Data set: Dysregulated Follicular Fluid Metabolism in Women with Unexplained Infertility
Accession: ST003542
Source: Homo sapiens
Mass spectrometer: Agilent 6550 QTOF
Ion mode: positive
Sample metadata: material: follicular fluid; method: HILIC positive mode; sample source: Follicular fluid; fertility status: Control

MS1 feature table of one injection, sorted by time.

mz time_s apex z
294.1900 300 3.6e3 -
460.3675 304 9.8e3 -
467.2992 304 9.4e3 -
355.2406 304 8.8e3 -
127.0853 304 6.6e3 -
418.2748 304 6.1e3 -
458.3512 304 5.9e3 -
515.4086 304 5.9e3 -
419.2737 304 5.9e3 -
347.2282 304 5.7e3 -
202.1780 304 5.7e3 -
327.2497 304 5.6e3 -
434.2810 304 5.5e3 -
417.2729 304 5.4e3 -
424.2664 304 5.4e3 -
485.1039 304 5.4e3 -
370.2466 304 5.4e3 -
611.3877 304 5.1e3 -
666.4293 304 4.9e3 -
463.3012 304 4.9e3 -
490.3103 304 4.8e3 -
367.2403 304 4.8e3 -
551.3554 304 4.7e3 -
256.2115 304 4.6e3 -
461.7980 304 4.5e3 -
362.2381 304 4.1e3 -
610.3943 304 4.1e3 -
426.3611 304 3.9e3 -
342.2260 308 1.0e4 -
356.2341 308 8.7e3 -
597.3776 308 8.3e3 -
484.3116 308 7.2e3 -
241.1636 308 6.8e3 -
432.2770 308 5.9e3 -
455.7966 308 5.8e3 -
390.7583 308 5.7e3 -
446.7916 308 5.7e3 -
318.7132 308 5.4e3 -
198.1220 308 5.4e3 -
489.3161 308 5.4e3 -
391.7559 308 5.2e3 -
474.3451 308 5.1e3 -
149.0238 308 5.0e3 -
432.7904 308 4.8e3 -
333.1793 308 4.7e3 -
330.2937 308 4.4e3 -
582.3748 308 4.4e3 -
397.7632 308 4.3e3 -
354.2310 311 7.5e3 -
170.1276 311 7.3e3 -
137.0443 311 6.9e3 -
385.2633 311 5.8e3 -
283.1927 311 5.3e3 -
389.7527 311 5.2e3 -
378.2508 311 4.8e3 -
381.7523 311 4.6e3 -
439.2939 311 4.4e3 -
359.2375 311 4.3e3 -
512.8339 311 4.2e3 -
140.0676 315 1.1e4 -
726.3531 315 9.7e3 -
420.2749 315 9.1e3 -
449.2874 315 5.9e3 -
554.3490 315 5.3e3 -
504.3109 315 5.3e3 -
383.7531 315 5.3e3 -
327.7189 315 5.2e3 -
311.7065 315 4.4e3 -
376.7573 315 4.3e3 -
382.7534 315 4.3e3 -
461.3021 315 4.2e3 -
638.4231 315 4.1e3 -
459.3024 315 3.9e3 -
583.3897 319 9.9e3 -
640.4127 319 9.8e3 1
427.2921 319 9.3e3 -
411.2712 319 7.8e3 -
654.4264 319 7.5e3 -
517.3880 319 7.3e3 -
477.3067 319 7.1e3 -
285.1929 319 5.5e3 -
405.2683 319 5.5e3 -
652.4116 319 5.5e3 -
312.2042 319 5.4e3 -
375.7538 319 5.4e3 -
475.3103 319 5.2e3 -
711.4517 319 5.2e3 -
433.2830 319 5.1e3 -
348.2321 319 5.1e3 -
511.3257 319 5.0e3 -
462.2995 319 5.0e3 -
695.4535 319 4.9e3 -
440.7912 319 4.9e3 -
368.2543 319 4.5e3 -
388.2574 319 4.5e3 -
141.1006 319 4.5e3 -
725.4651 319 4.4e3 -
345.2258 319 4.4e3 -
315.2561 319 3.8e3 -
218.0823 323 8.4e3 -
346.1397 323 7.2e3 -
143.0800 323 7.2e3 -
384.7584 323 6.4e3 -
596.3914 323 6.3e3 -
155.0807 323 6.2e3 -
346.2314 323 6.0e3 -
186.1224 323 5.9e3 -
404.2669 323 5.6e3 -
441.7958 323 5.4e3 -
403.2726 323 5.3e3 -
447.7961 323 5.1e3 -
391.2688 323 5.0e3 -
282.1180 323 4.4e3 -
216.1324 323 4.3e3 -
447.2906 323 4.2e3 -
409.2611 323 4.1e3 -
390.2603 323 4.0e3 -
295.1300 327 1.1e4 -
543.3462 327 1.1e4 -
174.1219 327 9.5e3 -
366.1668 327 9.3e3 -
309.1457 327 9.3e3 -
289.1187 327 9.2e3 -
160.1066 327 8.8e3 -
360.0952 327 8.3e3 -
432.1495 327 7.8e3 -
377.7516 327 7.5e3 -
135.0095 327 7.4e3 -
137.0252 327 7.3e3 -
281.1482 327 6.7e3 -
451.2198 327 6.4e3 -
284.2066 327 6.2e3 -
150.1109 327 6.2e3 -
425.2041 327 5.9e3 -
349.2364 327 5.9e3 -
366.2013 327 5.8e3 -
448.7933 327 5.7e3 -
396.2604 327 5.7e3 -
191.0724 327 5.4e3 -
434.7899 327 4.8e3 -
480.2458 327 4.7e3 -
335.0973 327 4.2e3 -
330.1460 327 4.1e3 -
255.1397 327 4.0e3 -
237.0587 331 1.1e4 -
709.4704 331 4.9e3 -
189.1693 331 3.9e3 -
513.3927 335 1.0e4 -
513.3495 335 6.7e3 -
565.3782 338 1.1e4 -
622.4041 338 9.9e3 -
646.3994 338 8.0e3 -
636.4141 338 7.8e3 -
603.3584 338 7.0e3 -
216.9206 338 6.8e3 -
579.3676 338 6.4e3 -
717.4384 338 5.3e3 -
731.4515 338 4.0e3 -
733.4352 342 6.6e3 -
776.4768 342 6.4e3 -
748.4784 347 8.4e3 -
762.4924 347 6.2e3 -
562.3402 347 5.3e3 -
253.2095 347 5.2e3 -
689.4393 347 4.8e3 -
805.5335 347 4.0e3 -
577.3781 350 1.1e4 -
410.3288 350 6.1e3 -
493.3174 350 6.0e3 -
720.4752 350 5.9e3 -
679.4569 350 5.6e3 -
359.3203 354 1.1e4 -
430.3566 354 1.1e4 -
540.4394 354 1.1e4 -
503.4097 354 1.1e4 -
382.2512 354 1.0e4 -
535.3567 354 9.3e3 -
424.3455 354 8.5e3 -
469.4027 354 8.0e3 -
225.1317 354 7.6e3 -
538.4227 354 7.6e3 -
182.0880 354 7.5e3 -
639.4657 354 7.3e3 -
435.2372 354 7.3e3 -
527.4196 354 7.0e3 -
340.2357 354 6.9e3 -
570.3766 354 6.8e3 -
637.4440 354 6.5e3 -
649.4333 354 6.3e3 -
463.3086 354 6.1e3 -
651.4584 354 5.5e3 -
696.4874 354 5.3e3 -
467.3872 354 4.9e3 -
623.4737 354 4.5e3 -
387.3136 358 1.0e4 -
532.4357 358 1.0e4 -
232.2110 358 8.2e3 -
370.7605 358 5.0e3 -
344.2738 358 4.7e3 -
392.2799 358 4.6e3 -
